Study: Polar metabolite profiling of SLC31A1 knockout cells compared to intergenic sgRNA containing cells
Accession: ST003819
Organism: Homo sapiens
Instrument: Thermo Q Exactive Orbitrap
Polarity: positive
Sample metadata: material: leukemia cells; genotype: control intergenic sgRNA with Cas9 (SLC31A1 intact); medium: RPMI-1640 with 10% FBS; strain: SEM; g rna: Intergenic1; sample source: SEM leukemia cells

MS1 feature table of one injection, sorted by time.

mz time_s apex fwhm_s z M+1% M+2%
436.142 409 7.4e5 8 1 21 -
184.060 409 7.4e5 13 - - -
280.139 409 5.1e5 9 - - -
262.128 409 4.6e5 8 - - -
279.097 409 4.5e5 8 - - -
784.957 409 4.4e5 9 1 39 -
156.066 409 3.0e5 52 - - -
227.065 409 3.0e5 14 - - -
806.939 409 2.1e5 12 - - -
248.062 409 2.1e5 7 - - -
488.005 409 2.1e5 7 - - -
267.108 409 2.0e5 8 - - -
600.074 409 1.5e5 8 - - -
263.124 409 1.3e5 25 - - -
253.129 409 1.2e5 7 - - -
151.050 409 1.1e5 10 - - -
172.116 410 8.5e5 121 - - -
226.071 410 7.4e5 8 - - -
273.071 410 7.2e5 8 - - -
229.118 410 6.9e5 7 - - -
244.081 410 6.8e5 10 - - -
247.128 410 6.5e5 14 - - -
225.087 410 5.9e5 8 - - -
186.076 410 5.7e5 41 - - -
199.071 410 5.3e5 9 - - -
145.072 410 5.1e5 14 - - -
258.097 410 5.0e5 8 - - -
142.050 410 4.6e5 41 - - -
175.108 410 4.5e5 57 - - -
213.087 410 4.3e5 14 - - -
404.960 410 3.3e5 8 - - -
172.024 410 3.3e5 8 - - -
167.081 410 3.1e5 39 - - -
228.086 410 3.1e5 9 - - -
211.069 410 3.0e5 7 - - -
215.066 410 3.0e5 14 - - -
169.061 410 2.9e5 14 - - -
259.092 410 2.9e5 10 - - -
247.092 410 2.8e5 8 - - -
754.982 410 2.6e5 7 - - -
242.065 410 2.3e5 10 - - -
289.103 410 2.3e5 8 - - -
230.066 410 2.2e5 16 - - -
207.076 410 2.0e5 9 - - -
273.060 410 1.9e5 9 - - -
274.092 410 1.8e5 8 - - -
653.103 410 1.8e5 7 - - -
181.061 410 1.7e5 13 - - -
271.092 410 1.5e5 9 - - -
570.937 410 1.5e5 8 - - -
208.064 410 1.5e5 7 - - -
273.108 410 1.4e5 17 - - -
762.974 410 1.4e5 6 - - -
150.001 410 1.4e5 5 - - -
242.113 410 1.3e5 8 - - -
182.045 410 1.3e5 15 - - -
314.086 410 1.2e5 14 - - -
237.087 410 1.2e5 10 - - -
466.964 410 1.2e5 7 - - -
137.023 410 1.1e5 9 - - -
306.118 410 1.1e5 5 - - -
302.087 410 1.1e5 9 - - -
379.086 410 1.0e5 6 - - -
348.994 411 9.1e5 8 1 18 -
257.076 411 8.8e5 8 - - -
109.040 411 8.4e5 7 - - -
187.071 411 7.4e5 15 - - -
256.092 411 5.9e5 9 - - -
113.034 411 5.3e5 7 - - -
135.055 411 5.0e5 7 - - -
153.066 411 4.1e5 10 - - -
144.065 411 3.9e5 15 - - -
260.076 411 3.8e5 9 - - -
174.040 411 3.4e5 9 - - -
139.039 411 3.1e5 9 - - -
255.097 411 2.9e5 23 - - -
243.097 411 2.5e5 12 - - -
176.092 411 2.4e5 21 - - -
192.050 411 2.3e5 9 - - -
263.076 411 2.3e5 12 - - -
365.997 411 2.2e5 9 - - -
733.001 411 2.1e5 6 - - -
371.192 411 2.1e5 9 - - -
266.087 411 2.1e5 8 - - -
256.081 411 2.0e5 10 - - -
248.076 411 2.0e5 8 - - -
289.136 411 2.0e5 15 - - -
160.060 411 2.0e5 27 - - -
196.060 411 1.9e5 14 - - -
251.102 411 1.8e5 7 - - -
186.040 411 1.8e5 7 - - -
294.140 411 1.8e5 6 - - -
344.097 411 1.7e5 9 - - -
198.076 411 1.7e5 17 - - -
214.032 411 1.7e5 8 - - -
285.058 411 1.7e5 10 - - -
233.065 411 1.6e5 13 - - -
284.076 411 1.6e5 8 - - -
776.965 411 1.4e5 7 - - -
219.043 411 1.3e5 5 - - -
